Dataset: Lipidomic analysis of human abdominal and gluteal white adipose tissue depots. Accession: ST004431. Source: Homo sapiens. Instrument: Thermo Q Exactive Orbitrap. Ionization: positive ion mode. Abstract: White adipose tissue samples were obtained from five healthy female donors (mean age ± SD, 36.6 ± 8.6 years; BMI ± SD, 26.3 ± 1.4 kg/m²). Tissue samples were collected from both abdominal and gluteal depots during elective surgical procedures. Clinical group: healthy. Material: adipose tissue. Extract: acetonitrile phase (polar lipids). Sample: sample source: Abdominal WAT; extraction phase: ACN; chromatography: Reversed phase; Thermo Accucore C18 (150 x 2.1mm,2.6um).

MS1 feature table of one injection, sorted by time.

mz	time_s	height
565.604	1016	2.2e5
439.151	1016	1.1e5
459.303	1016	6.8e4
287.242	1016	5.4e4
460.926	1016	4.9e4
297.207	1016	4.8e4
505.392	1019	7.2e4
526.362	1019	6.7e4
561.111	1019	5.6e4
342.264	1019	5.5e4
319.225	1019	5.1e4
475.311	1019	5.1e4
650.646	1021	1.9e5
672.628	1021	1.6e5
888.767	1021	6.2e4
302.233	1021	6.2e4
263.165	1021	6.1e4
356.910	1021	5.3e4
504.321	1021	4.9e4
1054.300	1024	4.8e5
737.575	1024	2.0e5
732.619	1024	1.4e5
904.762	1024	7.9e4
863.754	1024	6.0e4
372.167	1024	6.0e4
490.376	1024	5.7e4
894.811	1024	5.4e4
761.221	1024	4.8e4
369.264	1027	5.8e4
698.629	1029	6.4e4
754.620	1032	5.5e4
396.908	1035	5.5e4
474.942	1035	4.9e4
363.311	1038	6.2e4
345.264	1038	5.2e4
616.386	1040	5.7e4
483.343	1040	5.2e4
325.238	1043	6.6e4
486.380	1043	5.7e4
585.530	1043	5.4e4
363.294	1043	5.3e4
623.305	1043	5.2e4
267.232	1043	4.7e4
738.662	1046	2.1e5
287.242	1046	5.1e4
461.366	1046	4.7e4
773.548	1046	4.7e4
743.618	1048	1.8e5
895.740	1048	6.7e4
383.316	1048	5.2e4
790.693	1051	1.6e5
795.649	1051	1.4e5
478.179	1051	4.9e4
717.602	1054	1.6e5
306.243	1054	6.1e4
764.678	1056	2.8e5
712.646	1056	2.2e5
769.634	1056	2.2e5
739.666	1056	9.9e4
879.821	1056	6.1e4
356.389	1056	5.4e4
553.461	1059	6.5e4
445.637	1062	6.5e4
821.665	1065	1.1e5
894.810	1065	6.1e4
526.362	1065	5.6e4
411.120	1067	7.8e4
908.792	1067	6.6e4
1128.318	1070	4.7e5
878.746	1070	1.0e5
642.533	1070	6.8e4
557.446	1070	6.6e4
328.257	1070	5.7e4
833.243	1070	5.5e4
754.620	1070	5.4e4
863.754	1070	5.3e4
687.203	1070	5.2e4
371.102	1073	6.5e4
842.726	1075	9.4e4
392.265	1075	6.5e4
847.677	1075	6.5e4
505.392	1075	5.9e4
460.925	1078	5.4e4
415.107	1078	5.2e4
272.223	1078	4.8e4
894.755	1083	7.0e4
532.883	1083	5.0e4
578.041	1086	7.6e4
918.813	1086	6.4e4
623.305	1086	5.3e4
726.662	1089	9.4e4
475.311	1089	6.8e4
486.380	1089	6.3e4
731.618	1091	6.6e4
453.167	1091	4.7e4
752.678	1094	1.1e5
757.634	1094	9.2e4
497.425	1094	6.6e4
888.766	1094	6.3e4
783.650	1097	1.2e5
